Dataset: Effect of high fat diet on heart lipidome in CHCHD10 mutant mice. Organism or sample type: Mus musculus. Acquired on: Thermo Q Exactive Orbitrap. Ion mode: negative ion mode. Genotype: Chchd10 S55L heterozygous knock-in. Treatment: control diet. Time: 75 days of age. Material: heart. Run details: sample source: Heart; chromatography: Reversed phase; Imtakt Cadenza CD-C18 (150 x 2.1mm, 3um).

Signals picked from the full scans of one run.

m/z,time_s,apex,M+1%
820.5625,1102,4.0e5,-
213.9015,1102,3.4e5,-
897.5982,1102,2.4e5,-
855.6636,1103,5.2e5,-
938.5521,1103,3.4e5,57
213.7760,1103,1.3e5,-
856.2448,1103,9.9e4,-
892.6047,1104,2.8e5,61
1131.7325,1104,1.9e5,-
1247.7993,1105,4.0e5,57
1366.9764,1105,2.8e5,-
205.4100,1105,1.7e5,-
754.5406,1106,4.2e5,-
591.5225,1106,2.9e5,-
741.5876,1106,2.2e5,-
902.5910,1108,5.4e5,-
977.6251,1108,3.8e5,64
977.4724,1108,3.2e5,-
827.6296,1108,2.6e5,-
814.5960,1108,2.4e5,-
297.1527,1108,1.0e5,-
874.5052,1109,4.6e5,61
890.4663,1109,3.2e5,86
1524.0994,1109,3.0e5,-
850.5622,1109,2.6e5,-
1532.0671,1109,2.0e5,-
966.4226,1109,2.0e5,-
1558.0840,1110,4.4e5,99
789.9404,1110,4.2e5,57
920.4963,1110,3.6e5,54
834.5303,1110,2.6e5,-
888.5146,1110,2.6e5,-
938.4718,1110,2.4e5,-
1540.0703,1110,2.3e5,88
819.5652,1110,2.0e5,-
1542.0876,1111,3.7e5,92
968.4228,1111,3.6e5,-
473.2822,1111,1.1e5,-
327.2326,1111,7.2e4,-
1516.0710,1112,4.7e5,128
1569.1076,1112,2.1e5,-
853.6470,1114,3.6e5,-
202.5512,1114,2.1e5,-
283.2639,1114,6.4e4,-
1591.1694,1116,5.5e5,-
1574.1369,1117,5.7e5,99
1510.1217,1117,3.7e5,96
771.5165,1117,1.0e5,-
882.5610,1118,3.1e5,-
727.5316,1118,2.7e5,-
208.1521,1118,8.8e4,-
960.5527,1119,4.5e5,59
832.2316,1119,3.7e5,-
859.6173,1119,2.7e5,-
971.6667,1119,2.5e5,-
829.9799,1120,5.4e5,65
1590.1670,1120,4.3e5,-
207.7759,1120,2.7e5,-
913.6250,1120,1.0e5,-
906.5874,1121,2.9e5,-
1592.1750,1121,2.5e5,-
914.5576,1122,5.2e5,63
1562.1422,1122,3.0e5,64
812.5815,1122,1.4e5,-
874.5814,1124,4.6e5,-
842.5932,1124,3.6e5,56
803.6192,1124,2.1e5,-
701.5321,1125,3.7e5,-
920.6007,1125,2.7e5,42
1540.0693,1125,2.2e5,68
922.5814,1125,2.1e5,-
1277.8114,1126,5.5e5,86
762.5473,1126,4.1e5,57
1560.1390,1126,4.0e5,113
891.5854,1126,3.5e5,-
966.5683,1126,2.4e5,-
840.5735,1126,2.0e5,-
752.5438,1126,1.8e5,-
249.9776,1126,1.5e5,-
814.5592,1127,5.4e5,-
801.5662,1127,5.3e5,63
1466.0600,1127,2.7e5,-
786.5456,1127,1.7e5,63
1477.1024,1127,1.5e5,-
820.5989,1127,1.4e5,-
565.5102,1127,1.3e5,-
643.5258,1127,1.2e5,-
592.5281,1128,3.8e5,27
1508.0717,1128,1.9e5,-
842.5297,1128,1.8e5,-
765.5291,1128,1.5e5,-
221.1543,1128,7.5e4,-
1434.0545,1129,3.1e5,-
1183.7209,1129,1.8e5,-
815.5659,1130,3.1e5,-
1460.0701,1130,1.7e5,-
1494.0850,1130,1.6e5,-
1542.0887,1132,4.8e5,76
765.9663,1132,2.9e5,-
780.5537,1132,2.7e5,-
1492.0763,1132,2.5e5,-
231.9311,1132,2.1e5,-
473.2817,1132,1.9e5,-
326.1876,1132,5.2e4,-
850.5017,1133,5.3e5,-
896.4974,1133,4.5e5,59
953.6219,1133,4.0e5,61
1526.1147,1133,3.1e5,110
953.4737,1133,2.9e5,65
914.4713,1133,1.8e5,-
283.2636,1133,1.7e5,-
870.5763,1134,3.3e5,-
864.5149,1134,2.9e5,-
872.5771,1134,2.3e5,-
1266.9828,1134,1.9e5,-
803.5725,1134,1.9e5,-
216.2161,1134,1.8e5,-
216.2108,1134,1.4e5,-
1065.9955,1134,9.0e4,-
1461.0774,1134,8.2e4,-
215.4672,1134,7.4e4,-
765.9997,1135,3.7e5,-
949.6004,1135,2.1e5,-
215.4629,1135,6.3e4,-
851.5130,1136,3.0e5,-
903.5158,1137,8.2e4,-
796.5867,1139,5.1e5,52
948.5944,1139,3.4e5,-
871.5813,1139,2.3e5,-
867.6317,1139,2.2e5,-
880.5209,1139,2.0e5,-
233.1542,1139,1.5e5,-
1540.1318,1140,3.8e5,75
214.1546,1140,1.5e5,-
202.4272,1140,5.3e4,-
214.4055,1140,5.2e4,-
860.5442,1141,3.2e5,-
858.5284,1141,2.7e5,-
897.5962,1141,2.6e5,-
902.5126,1141,2.0e5,-
986.5648,1141,1.0e5,-
765.5291,1141,1.0e5,-
772.5945,1142,3.5e5,39
940.5686,1142,1.8e5,-
776.5981,1142,1.3e5,-
816.5590,1142,1.3e5,-
849.5810,1143,2.2e5,-
886.5797,1143,2.0e5,-
1584.9359,1144,4.5e5,79
835.5818,1144,1.5e5,-
828.5751,1144,1.4e5,-
747.5169,1144,1.4e5,-
814.5961,1145,5.4e5,31
827.5135,1145,3.8e5,-
1516.1380,1145,2.8e5,99
756.5532,1145,2.0e5,-
1532.0658,1145,1.9e5,117
894.6208,1145,1.8e5,-
1566.1512,1145,1.8e5,92
741.5266,1145,1.0e5,-
714.5057,1145,9.1e4,-
841.6447,1147,2.7e5,-
929.6231,1147,2.4e5,79
929.4756,1147,2.3e5,-
1460.0730,1147,1.6e5,73
890.4693,1147,1.4e5,-
758.5683,1147,1.2e5,-
826.4989,1148,4.8e5,-
743.0760,1148,3.4e5,47
1502.1094,1148,2.1e5,83
800.4971,1148,1.9e5,-
865.5766,1148,1.6e5,-
283.2638,1148,1.2e5,-
1508.0662,1149,4.8e5,114
872.4982,1149,4.4e5,50
536.5040,1149,3.8e5,-
742.0206,1149,3.2e5,-
1586.1503,1149,2.2e5,86
840.5120,1149,1.9e5,-
695.9944,1149,1.4e5,-
279.2327,1149,1.2e5,-
235.8722,1149,7.7e4,-
650.4989,1150,5.7e5,46
742.0065,1150,3.2e5,44
1462.1230,1150,2.6e5,75
567.5105,1150,1.6e5,-
473.2826,1150,1.5e5,-
235.8666,1150,7.3e4,-
1558.9188,1151,3.0e5,83
1548.0967,1151,2.3e5,105
1531.1389,1151,1.5e5,-
798.6058,1151,1.5e5,-
920.4237,1151,1.4e5,-
271.0458,1151,7.1e4,-
1563.1528,1151,7.0e4,-
210.3873,1151,5.0e4,-
1560.1355,1152,3.7e5,70
1312.0560,1152,3.2e5,87
762.5441,1152,2.5e5,-
537.5074,1152,1.8e5,-
